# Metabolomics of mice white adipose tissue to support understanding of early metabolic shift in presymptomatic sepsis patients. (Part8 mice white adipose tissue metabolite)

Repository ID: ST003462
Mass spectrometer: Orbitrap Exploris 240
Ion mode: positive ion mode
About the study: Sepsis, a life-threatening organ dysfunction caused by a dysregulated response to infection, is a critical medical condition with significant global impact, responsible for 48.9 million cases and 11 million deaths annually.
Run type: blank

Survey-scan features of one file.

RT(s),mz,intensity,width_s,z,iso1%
505,367.257,3.9e5,3,-,-
505,183.078,1.3e5,43,-,-
506,353.266,3.1e5,61,-,-
506,216.196,1.9e5,3,-,-
506,281.117,1.2e5,3,-,-
506,104.071,1.1e5,5,-,-
506,135.080,8.4e4,3,-,-
506,299.014,6.9e4,5,-,-
506,256.191,4.4e5,3,-,-
506,330.227,3.1e5,3,-,-
506,86.060,2.6e5,4,-,-
506,165.091,2.4e5,5,-,-
506,296.222,2.3e5,3,-,-
506,121.065,1.1e5,3,-,-
506,176.972,1.1e5,45,-,-
506,151.112,1.0e5,23,-,-
506,297.279,7.0e4,7,-,-
506,369.384,6.8e4,5,-,-
507,368.301,3.8e5,3,-,-
507,265.180,2.1e5,5,-,-
507,329.244,7.9e4,3,-,-
507,189.112,7.9e4,4,-,-
508,458.341,3.3e5,3,-,-
508,315.157,1.7e5,3,-,-
508,211.206,9.5e4,19,-,-
508,87.085,8.4e4,4,-,-
508,113.096,7.7e4,20,-,-
508,289.194,2.4e5,3,-,-
508,234.162,1.3e5,3,-,-
508,236.072,1.1e5,28,-,-
508,96.044,7.8e4,15,-,-
509,253.143,3.9e5,4,-,-
509,197.081,3.1e5,4,-,-
509,307.248,2.5e5,3,-,-
509,347.162,1.3e5,3,-,-
509,235.133,9.8e4,4,-,-
509,246.862,8.5e4,24,-,-
509,88.022,6.6e4,3,-,-
509,255.195,6.6e4,8,-,-
510,251.186,1.3e5,55,-,-
510,134.959,9.4e4,20,-,-
510,565.354,9.1e4,10,-,-
510,240.232,3.6e5,3,-,-
510,163.148,9.0e4,9,-,-
510,468.390,8.4e4,11,-,-
510,144.983,7.8e4,13,-,-
510,175.148,7.8e4,3,-,-
510,403.233,7.4e4,13,-,-
511,186.185,2.8e5,4,-,-
511,293.175,1.5e5,3,-,-
511,279.195,1.5e5,3,-,-
511,215.093,1.1e5,43,-,-
511,564.359,9.0e4,9,-,-
511,366.865,8.9e4,20,-,-
511,316.321,7.7e4,4,-,-
511,290.926,7.6e4,13,-,-
511,193.122,7.4e4,5,-,-
511,207.159,7.3e4,7,-,-
512,315.135,2.7e5,4,-,-
512,103.075,1.2e5,7,-,-
512,215.164,1.2e5,6,-,-
512,294.920,9.1e4,19,-,-
512,499.314,9.0e4,6,-,-
512,199.133,8.2e4,5,-,-
512,84.044,7.2e4,14,-,-
512,446.802,7.2e4,16,-,-
512,296.899,7.1e4,17,-,-
512,70.065,6.9e4,9,-,-
512,199.126,6.6e4,7,-,-
512,441.297,5.6e4,6,-,-
512,320.243,4.2e5,6,-,-
512,367.245,1.6e5,5,-,-
512,313.237,1.6e5,5,-,-
512,327.253,1.4e5,4,-,-
512,335.219,9.5e4,3,-,-
512,295.226,9.5e4,28,-,-
512,399.272,9.0e4,3,-,-
512,200.128,8.1e4,23,-,-
512,252.194,7.5e4,3,-,-
512,267.158,7.2e4,4,-,-
512,609.380,7.2e4,7,-,-
512,119.086,6.5e4,7,-,-
513,230.211,3.8e5,4,-,-
514,253.215,1.8e5,13,-,-
514,594.397,1.5e5,3,-,-
514,281.173,9.7e4,7,-,-
514,72.044,8.9e4,20,-,-
514,395.363,7.9e4,3,-,-
514,227.128,1.1e5,41,-,-
514,548.504,1.1e5,41,-,-
514,219.195,8.9e4,4,-,-
514,285.206,7.2e4,6,-,-
514,469.798,6.3e4,6,-,-
515,111.080,7.4e4,13,-,-
516,559.343,1.3e5,3,2,69
516,537.330,1.1e5,3,-,-
516,581.356,1.1e5,4,-,-
516,683.294,1.8e5,59,-,-
516,258.214,7.1e4,4,-,-
516,326.147,6.2e4,5,-,-
